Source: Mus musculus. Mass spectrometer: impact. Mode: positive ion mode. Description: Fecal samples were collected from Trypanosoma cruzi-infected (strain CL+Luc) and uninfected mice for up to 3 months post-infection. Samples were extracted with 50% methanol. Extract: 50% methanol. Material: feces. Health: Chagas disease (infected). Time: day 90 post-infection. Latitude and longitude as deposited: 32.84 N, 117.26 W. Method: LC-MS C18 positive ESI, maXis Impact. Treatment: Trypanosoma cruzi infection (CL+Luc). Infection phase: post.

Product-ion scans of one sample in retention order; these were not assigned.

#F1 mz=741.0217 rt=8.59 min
87.051 (225), 99.088 (345), 115.081 (338), 117.097 (999), 157.112 (206), 157.129 (502), 175.139 (837), 186.128 (327), 233.179 (603), 291.219 (235), 389.253 (428), 447.296 (579), 477.271 (234), 505.334 (274), 563.380 (227), 593.351 (227), 651.390 (225), 709.440 (248)

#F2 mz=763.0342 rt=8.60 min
87.051 (284), 99.085 (201), 103.045 (192), 115.080 (293), 117.097 (999), 157.128 (306), 175.138 (483), 186.128 (245), 233.179 (531), 389.254 (308), 447.295 (180), 463.260 (198), 505.339 (208), 521.303 (212), 637.375 (202), 695.425 (245), 753.459 (204), 759.513 (247)

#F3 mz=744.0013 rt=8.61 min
99.088 (264), 103.046 (236), 117.096 (999), 157.110 (297), 157.126 (394), 175.139 (462), 186.127 (358), 205.113 (228), 233.179 (521), 313.203 (285), 331.213 (250), 389.256 (490), 447.295 (423), 505.334 (274), 535.312 (255), 563.379 (232), 651.392 (516), 709.441 (346)

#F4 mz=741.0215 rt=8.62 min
99.088 (403), 103.045 (369), 115.081 (506), 117.097 (999), 157.109 (370), 157.127 (377), 175.139 (753), 186.129 (292), 233.179 (438), 331.216 (271), 389.251 (413), 447.296 (676), 467.316 (337), 505.342 (313), 563.378 (260), 651.392 (297), 709.436 (306), 737.503 (408)

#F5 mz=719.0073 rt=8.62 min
87.052 (243), 99.086 (258), 103.045 (388), 115.081 (395), 117.097 (999), 157.111 (234), 157.126 (269), 175.138 (714), 233.180 (399), 291.220 (201), 331.213 (265), 375.203 (173), 389.247 (165), 433.246 (169), 447.297 (333), 448.288 (160), 505.338 (215), 665.415 (307)

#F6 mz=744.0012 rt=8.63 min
103.046 (288), 115.084 (239), 117.097 (760), 157.109 (433), 157.128 (478), 175.138 (999), 186.133 (289), 233.180 (514), 313.201 (303), 361.183 (340), 389.257 (238), 419.230 (252), 447.298 (384), 505.337 (403), 535.313 (288), 621.410 (331), 651.394 (299), 737.506 (332)

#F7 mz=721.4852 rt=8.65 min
99.086 (74), 115.080 (40), 117.096 (156), 133.090 (56), 157.127 (98), 175.136 (141), 186.130 (37), 219.123 (33), 233.180 (61), 331.211 (36), 389.251 (48), 433.246 (46), 447.295 (61), 491.280 (44), 549.323 (30), 607.370 (60), 665.409 (40), 721.476 (999)

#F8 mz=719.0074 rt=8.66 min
87.051 (195), 99.087 (317), 103.044 (212), 115.081 (323), 117.096 (999), 133.091 (195), 157.112 (250), 157.128 (254), 161.085 (183), 175.139 (832), 176.139 (180), 186.130 (273), 233.182 (475), 433.241 (325), 447.291 (237), 549.326 (267), 550.328 (184), 607.371 (287)

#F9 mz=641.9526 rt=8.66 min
99.089 (306), 115.084 (255), 117.096 (999), 133.091 (270), 157.129 (285), 175.138 (649), 233.181 (420), 313.205 (267), 389.254 (739), 390.258 (264), 447.295 (970), 448.302 (267), 505.336 (782), 506.341 (378), 563.372 (553), 621.417 (462), 622.422 (482), 640.400 (347)

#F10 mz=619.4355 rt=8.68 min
89.067 (419), 99.087 (312), 117.097 (999), 133.091 (441), 157.129 (398), 166.095 (245), 175.138 (671), 177.118 (226), 233.180 (288), 313.203 (290), 389.258 (286), 447.292 (527), 476.000 (219), 477.988 (288), 539.305 (223), 540.006 (856), 558.020 (604), 597.342 (353)

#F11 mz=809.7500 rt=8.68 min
117.096 (109), 135.122 (140), 175.141 (130), 179.186 (84), 189.170 (85), 203.185 (95), 205.201 (78), 217.200 (77), 233.179 (63), 243.215 (75), 257.228 (65), 285.262 (80), 367.340 (118), 369.355 (999), 370.357 (261), 385.345 (85), 403.361 (690), 404.363 (201)

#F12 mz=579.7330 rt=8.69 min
99.087 (255), 117.096 (999), 157.113 (257), 175.138 (605), 313.203 (234), 363.165 (281), 367.205 (240), 389.257 (423), 421.206 (265), 447.296 (638), 483.298 (209), 505.337 (314), 537.290 (226), 563.380 (240), 576.714 (519), 577.045 (526), 577.390 (280), 577.727 (253)

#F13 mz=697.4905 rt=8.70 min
87.051 (240), 89.067 (151), 99.087 (358), 115.081 (415), 117.062 (362), 117.096 (999), 133.092 (190), 157.128 (301), 175.137 (724), 177.117 (194), 233.179 (394), 313.205 (160), 389.254 (319), 447.261 (258), 447.294 (227), 505.301 (401), 563.346 (235), 679.430 (229)

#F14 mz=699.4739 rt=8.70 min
87.052 (284), 99.086 (393), 115.081 (322), 117.061 (396), 117.097 (999), 133.092 (309), 157.111 (263), 157.130 (407), 175.138 (851), 186.129 (302), 233.181 (410), 313.203 (352), 389.253 (580), 447.295 (500), 505.301 (419), 563.348 (385), 621.384 (351), 697.751 (273)

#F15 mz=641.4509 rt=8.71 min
103.047 (212), 108.091 (295), 115.081 (266), 117.098 (999), 133.092 (445), 151.075 (218), 175.138 (502), 186.129 (257), 233.177 (333), 331.215 (218), 389.252 (243), 419.267 (414), 447.294 (447), 505.333 (430), 563.383 (373), 581.045 (241), 638.390 (311), 639.393 (253)

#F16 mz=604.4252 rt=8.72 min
87.053 (226), 99.087 (337), 117.097 (999), 133.092 (435), 157.112 (294), 157.127 (255), 175.140 (297), 233.178 (228), 313.205 (487), 375.223 (259), 389.254 (421), 429.282 (217), 437.239 (280), 447.291 (403), 505.337 (413), 520.325 (267), 553.317 (254), 563.375 (260)

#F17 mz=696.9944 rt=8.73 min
99.086 (421), 115.082 (383), 117.060 (299), 117.096 (999), 133.093 (332), 157.127 (402), 175.138 (798), 233.181 (364), 331.209 (295), 389.247 (619), 447.260 (291), 505.302 (293), 505.336 (411), 563.338 (319), 622.390 (300), 679.415 (310), 693.475 (544), 693.972 (327)

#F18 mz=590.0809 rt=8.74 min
115.080 (281), 117.096 (999), 144.082 (265), 175.137 (679), 177.116 (291), 233.182 (255), 310.317 (279), 382.227 (277), 387.240 (267), 389.252 (688), 393.214 (441), 447.296 (817), 451.252 (324), 469.296 (259), 505.334 (408), 506.332 (297), 563.377 (378), 567.337 (374)

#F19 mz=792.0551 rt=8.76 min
87.051 (237), 99.086 (286), 103.046 (227), 115.081 (244), 117.097 (999), 157.109 (155), 157.129 (361), 175.138 (599), 186.130 (373), 233.181 (338), 291.221 (150), 331.217 (171), 389.252 (327), 447.293 (244), 463.254 (185), 505.341 (170), 563.382 (151), 753.465 (297)

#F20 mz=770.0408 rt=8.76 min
87.052 (217), 99.087 (222), 103.045 (219), 115.080 (282), 117.096 (999), 157.128 (455), 175.138 (846), 186.129 (341), 233.179 (595), 331.206 (220), 361.185 (217), 389.256 (335), 419.227 (221), 447.295 (312), 505.334 (253), 593.345 (271), 709.441 (206), 767.482 (264)

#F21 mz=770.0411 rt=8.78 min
87.052 (265), 99.087 (429), 103.047 (266), 108.093 (308), 115.081 (304), 117.097 (999), 157.109 (477), 175.138 (874), 186.129 (342), 233.182 (431), 361.182 (259), 389.254 (247), 419.232 (255), 447.296 (283), 477.272 (274), 593.355 (307), 651.398 (275), 709.439 (218)

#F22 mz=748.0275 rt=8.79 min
87.051 (301), 99.087 (394), 103.044 (340), 108.092 (290), 115.082 (312), 117.097 (808), 157.129 (313), 175.138 (677), 186.129 (306), 233.180 (344), 389.254 (230), 447.295 (270), 505.338 (200), 665.406 (268), 744.847 (964), 745.183 (999), 745.518 (615), 745.848 (487)

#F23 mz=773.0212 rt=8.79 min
99.087 (50), 103.045 (60), 115.080 (62), 117.097 (99), 157.110 (74), 175.138 (125), 186.129 (47), 233.179 (46), 313.205 (44), 389.256 (61), 419.227 (47), 447.293 (52), 477.269 (58), 505.338 (75), 651.392 (48), 709.435 (50), 767.481 (57), 773.011 (999)

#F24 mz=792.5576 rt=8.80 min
99.087 (217), 108.093 (251), 115.081 (411), 117.097 (960), 157.108 (414), 157.129 (267), 175.138 (999), 186.128 (303), 233.178 (548), 389.250 (358), 447.299 (394), 521.292 (217), 563.381 (206), 637.379 (264), 695.432 (199), 753.470 (212), 789.033 (263), 789.547 (237)

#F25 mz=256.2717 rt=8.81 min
70.071 (71), 83.090 (56), 84.087 (164), 97.106 (54), 98.102 (66), 238.257 (185), 256.268 (999)

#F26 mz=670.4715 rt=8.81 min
87.050 (252), 99.086 (233), 115.082 (165), 117.097 (999), 157.125 (191), 175.138 (464), 186.131 (285), 233.179 (373), 313.206 (263), 331.214 (328), 371.249 (197), 389.256 (730), 447.298 (640), 505.338 (460), 506.339 (207), 563.377 (443), 621.419 (291), 668.755 (201)

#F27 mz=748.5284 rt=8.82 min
99.087 (196), 115.081 (320), 117.097 (522), 157.128 (384), 175.138 (450), 233.178 (187), 313.201 (178), 375.206 (230), 389.255 (226), 433.246 (217), 447.293 (178), 491.284 (221), 549.328 (165), 665.403 (182), 744.848 (453), 745.181 (815), 745.519 (999), 745.850 (333)

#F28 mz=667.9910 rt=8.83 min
115.081 (294), 117.097 (999), 133.092 (296), 157.108 (359), 157.128 (443), 175.138 (944), 186.131 (403), 233.179 (400), 313.202 (289), 331.211 (285), 389.255 (576), 447.296 (792), 448.299 (307), 505.338 (729), 563.378 (569), 621.421 (331), 664.429 (338), 664.764 (386)

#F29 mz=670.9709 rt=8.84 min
103.046 (35), 115.081 (43), 117.097 (97), 157.124 (31), 175.138 (80), 186.130 (34), 233.179 (67), 313.202 (37), 331.214 (51), 389.255 (118), 390.261 (34), 447.294 (136), 505.336 (118), 563.381 (70), 564.381 (38), 621.419 (75), 669.437 (111), 670.962 (999)

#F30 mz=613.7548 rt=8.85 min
87.051 (211), 103.046 (201), 117.097 (380), 133.091 (223), 175.139 (271), 233.177 (258), 313.206 (218), 371.242 (165), 389.253 (373), 407.192 (225), 447.295 (253), 505.309 (168), 505.333 (247), 610.385 (133), 610.733 (932), 611.067 (999), 611.412 (664), 611.743 (210)

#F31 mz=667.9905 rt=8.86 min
108.092 (299), 115.082 (303), 117.097 (999), 157.111 (304), 157.126 (308), 175.137 (556), 233.181 (292), 313.202 (242), 331.214 (317), 371.244 (242), 389.256 (694), 447.296 (686), 505.337 (660), 563.379 (450), 621.418 (387), 664.426 (789), 664.763 (700), 665.090 (334)

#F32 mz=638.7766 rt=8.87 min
87.052 (280), 99.087 (358), 103.046 (306), 115.080 (256), 117.096 (999), 133.091 (310), 175.138 (612), 177.116 (293), 233.178 (435), 331.213 (242), 389.252 (639), 447.295 (690), 481.266 (300), 505.336 (485), 539.307 (245), 563.375 (258), 597.341 (349), 621.419 (209)

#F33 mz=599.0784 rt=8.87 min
87.050 (182), 99.086 (156), 117.095 (361), 133.093 (194), 175.141 (203), 233.180 (156), 313.204 (140), 389.252 (381), 396.238 (131), 429.279 (118), 447.293 (247), 505.336 (213), 537.307 (130), 595.356 (150), 596.057 (999), 596.396 (666), 596.730 (372), 597.059 (244)

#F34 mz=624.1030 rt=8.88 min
87.051 (33), 115.082 (44), 117.097 (105), 133.091 (61), 157.128 (29), 175.137 (65), 371.250 (28), 389.254 (65), 437.238 (29), 447.297 (72), 505.335 (45), 540.010 (82), 553.325 (30), 558.021 (34), 563.376 (42), 611.363 (44), 621.414 (41), 622.029 (999)

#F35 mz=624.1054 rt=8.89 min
117.097 (76), 133.091 (32), 157.128 (28), 175.138 (41), 233.179 (28), 331.213 (44), 371.244 (26), 389.255 (56), 393.973 (32), 447.294 (83), 477.990 (30), 505.338 (45), 540.010 (84), 553.327 (39), 558.018 (38), 611.363 (33), 621.405 (26), 622.030 (999)

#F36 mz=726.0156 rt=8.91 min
87.052 (200), 99.087 (263), 108.092 (342), 115.080 (225), 117.097 (896), 137.113 (234), 157.127 (529), 175.138 (999), 186.130 (379), 233.178 (384), 291.221 (248), 313.204 (187), 331.217 (225), 389.254 (249), 447.295 (300), 505.331 (199), 679.438 (191), 722.999 (185)

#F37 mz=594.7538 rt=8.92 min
99.086 (258), 115.080 (253), 117.097 (946), 133.091 (418), 142.945 (255), 157.128 (314), 175.138 (511), 233.177 (353), 313.200 (253), 331.209 (430), 349.187 (413), 389.250 (999), 407.235 (350), 447.291 (694), 448.300 (283), 505.336 (544), 563.373 (706), 581.349 (483)

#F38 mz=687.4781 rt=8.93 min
87.050 (362), 99.087 (404), 108.094 (335), 115.082 (223), 117.097 (999), 133.091 (568), 157.129 (496), 175.138 (696), 177.118 (385), 233.177 (279), 389.249 (335), 535.342 (230), 563.371 (263), 623.402 (183), 629.426 (256), 629.758 (363), 655.390 (201), 667.435 (192)

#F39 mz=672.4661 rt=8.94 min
87.051 (185), 89.066 (143), 99.086 (140), 115.080 (170), 117.097 (529), 133.091 (309), 144.083 (119), 157.127 (99), 175.137 (212), 177.118 (195), 233.179 (152), 389.254 (107), 579.377 (110), 615.078 (130), 669.444 (387), 669.948 (242), 670.457 (999), 670.958 (652)

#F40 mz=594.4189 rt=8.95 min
99.087 (600), 115.082 (470), 117.097 (964), 142.943 (341), 157.129 (341), 175.139 (811), 186.129 (385), 233.179 (516), 313.204 (430), 331.213 (288), 349.185 (355), 389.256 (957), 407.221 (374), 447.292 (999), 448.295 (340), 505.334 (698), 563.374 (297), 581.348 (566)

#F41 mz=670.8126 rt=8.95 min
87.050 (328), 89.067 (458), 99.088 (250), 115.082 (481), 117.096 (999), 133.092 (752), 157.126 (462), 175.138 (909), 177.119 (388), 233.181 (437), 389.256 (262), 447.293 (463), 477.304 (243), 505.338 (360), 563.380 (338), 593.378 (257), 668.768 (357), 669.103 (481)

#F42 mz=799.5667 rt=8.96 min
87.051 (230), 99.087 (340), 103.046 (365), 115.081 (329), 117.096 (999), 157.112 (295), 157.128 (536), 175.137 (713), 186.130 (327), 233.177 (357), 361.189 (250), 389.251 (464), 419.230 (241), 447.294 (446), 477.266 (224), 505.333 (403), 767.477 (363), 796.522 (240)

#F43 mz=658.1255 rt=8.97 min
89.068 (221), 99.086 (385), 115.081 (450), 117.097 (999), 133.092 (473), 144.083 (236), 157.128 (282), 175.139 (514), 177.117 (320), 233.180 (261), 349.188 (184), 389.249 (199), 447.294 (273), 505.338 (211), 621.415 (185), 637.416 (191), 651.432 (195), 655.426 (204)

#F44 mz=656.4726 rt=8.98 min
87.051 (350), 89.066 (312), 99.085 (295), 115.083 (374), 117.097 (999), 133.091 (450), 157.128 (290), 175.138 (660), 177.116 (280), 233.178 (427), 389.252 (298), 447.291 (288), 463.295 (176), 495.249 (188), 505.343 (265), 551.346 (180), 637.414 (189), 651.419 (232)

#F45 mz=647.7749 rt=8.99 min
87.050 (100), 89.066 (71), 99.087 (83), 115.082 (110), 117.096 (238), 133.092 (113), 157.126 (103), 175.138 (198), 233.179 (113), 389.255 (100), 447.291 (137), 590.398 (87), 621.422 (84), 644.413 (104), 644.761 (864), 645.093 (999), 645.424 (579), 645.761 (256)

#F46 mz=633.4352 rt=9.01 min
87.051 (141), 99.086 (127), 103.044 (122), 115.079 (130), 117.096 (516), 157.123 (124), 175.138 (311), 233.181 (106), 389.253 (237), 447.267 (119), 447.296 (218), 505.333 (201), 581.316 (124), 630.079 (743), 630.416 (999), 630.754 (556), 631.086 (231), 631.419 (187)

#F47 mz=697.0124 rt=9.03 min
99.086 (397), 108.092 (216), 115.081 (532), 117.097 (999), 133.092 (221), 157.127 (466), 175.138 (951), 233.179 (478), 313.200 (292), 331.209 (292), 389.254 (486), 447.296 (805), 505.335 (707), 506.342 (270), 563.381 (400), 621.419 (475), 622.422 (244), 679.462 (445)

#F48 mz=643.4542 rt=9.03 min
87.050 (223), 99.087 (335), 115.081 (275), 117.097 (999), 133.092 (732), 157.128 (247), 175.138 (559), 233.179 (274), 313.203 (265), 371.242 (219), 389.257 (524), 433.268 (208), 447.297 (500), 491.321 (232), 505.337 (412), 563.377 (210), 611.366 (284), 640.427 (280)

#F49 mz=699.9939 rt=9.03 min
117.097 (699), 133.092 (238), 157.109 (280), 175.137 (641), 186.130 (297), 233.179 (372), 313.202 (256), 331.212 (297), 371.242 (169), 389.255 (574), 447.294 (664), 505.338 (569), 506.341 (261), 563.379 (530), 621.418 (396), 679.460 (351), 698.115 (755), 698.452 (999)

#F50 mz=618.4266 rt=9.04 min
87.051 (163), 115.082 (152), 117.097 (431), 133.093 (213), 157.126 (133), 175.137 (310), 389.255 (226), 421.209 (124), 447.295 (294), 477.991 (139), 505.338 (166), 540.003 (263), 563.380 (182), 615.406 (999), 615.739 (926), 616.076 (674), 616.407 (233), 616.741 (141)

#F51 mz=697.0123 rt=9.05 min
99.086 (336), 108.092 (228), 115.081 (395), 117.097 (999), 157.110 (240), 157.127 (272), 175.139 (894), 186.129 (304), 233.179 (348), 313.202 (256), 389.254 (567), 447.293 (779), 505.335 (612), 563.381 (457), 621.424 (323), 679.459 (293), 693.459 (229), 693.794 (408)

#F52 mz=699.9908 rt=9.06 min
99.088 (71), 117.097 (164), 133.092 (73), 157.127 (80), 175.138 (164), 186.129 (61), 233.178 (66), 331.215 (54), 389.254 (175), 447.295 (134), 448.299 (51), 505.337 (117), 563.377 (100), 621.424 (102), 679.462 (73), 698.119 (132), 698.454 (177), 699.981 (999)

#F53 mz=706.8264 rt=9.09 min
87.050 (268), 89.066 (235), 99.086 (341), 115.082 (573), 117.097 (999), 133.092 (883), 157.128 (398), 166.097 (201), 175.138 (640), 177.118 (271), 184.079 (236), 233.182 (356), 389.252 (196), 447.293 (230), 535.351 (217), 649.109 (272), 681.436 (241), 695.456 (222)

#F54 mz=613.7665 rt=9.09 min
99.086 (240), 117.097 (561), 133.092 (248), 157.127 (255), 175.138 (319), 223.070 (498), 285.012 (475), 299.065 (320), 349.186 (239), 355.074 (999), 356.074 (343), 357.072 (317), 371.105 (253), 389.256 (337), 447.295 (489), 505.336 (244), 563.374 (261), 611.394 (241)

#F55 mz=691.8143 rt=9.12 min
87.050 (422), 89.066 (558), 99.087 (388), 108.093 (272), 115.081 (522), 117.097 (999), 133.092 (805), 144.084 (377), 157.128 (452), 175.138 (906), 177.118 (700), 233.177 (481), 447.297 (300), 493.302 (238), 505.340 (238), 563.376 (233), 688.778 (367), 689.444 (239)

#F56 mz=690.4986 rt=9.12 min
87.050 (283), 89.066 (356), 99.088 (390), 115.080 (359), 117.097 (999), 133.092 (486), 144.083 (219), 157.127 (353), 175.139 (624), 177.119 (311), 233.179 (399), 389.256 (314), 447.295 (251), 463.288 (244), 505.333 (226), 623.403 (187), 688.107 (274), 688.779 (295)

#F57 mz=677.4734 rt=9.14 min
87.050 (333), 89.067 (221), 99.086 (378), 115.081 (510), 117.097 (999), 133.092 (577), 144.083 (249), 157.128 (566), 175.137 (868), 177.117 (360), 233.178 (354), 363.203 (251), 389.249 (242), 447.289 (314), 505.333 (266), 521.330 (231), 537.324 (244), 565.362 (276)

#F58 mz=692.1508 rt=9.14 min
87.050 (245), 99.088 (413), 115.083 (490), 117.096 (999), 133.091 (630), 144.082 (270), 157.127 (658), 175.137 (982), 177.117 (298), 233.180 (496), 389.253 (393), 447.292 (491), 505.340 (408), 549.364 (289), 563.380 (401), 621.415 (383), 651.426 (258), 679.457 (269)

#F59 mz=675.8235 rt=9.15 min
87.050 (362), 89.066 (248), 99.087 (451), 115.082 (307), 117.097 (999), 133.091 (604), 157.129 (509), 166.096 (297), 175.138 (706), 177.118 (447), 233.178 (280), 389.245 (217), 419.263 (237), 447.288 (251), 505.331 (241), 579.373 (210), 609.388 (223), 674.107 (246)

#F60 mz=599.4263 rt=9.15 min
87.049 (327), 89.067 (270), 117.096 (879), 133.090 (339), 157.126 (331), 175.138 (734), 233.181 (438), 305.161 (299), 313.201 (323), 331.217 (366), 363.206 (304), 389.252 (681), 421.240 (320), 447.295 (999), 505.338 (520), 537.326 (268), 563.377 (366), 595.366 (412)
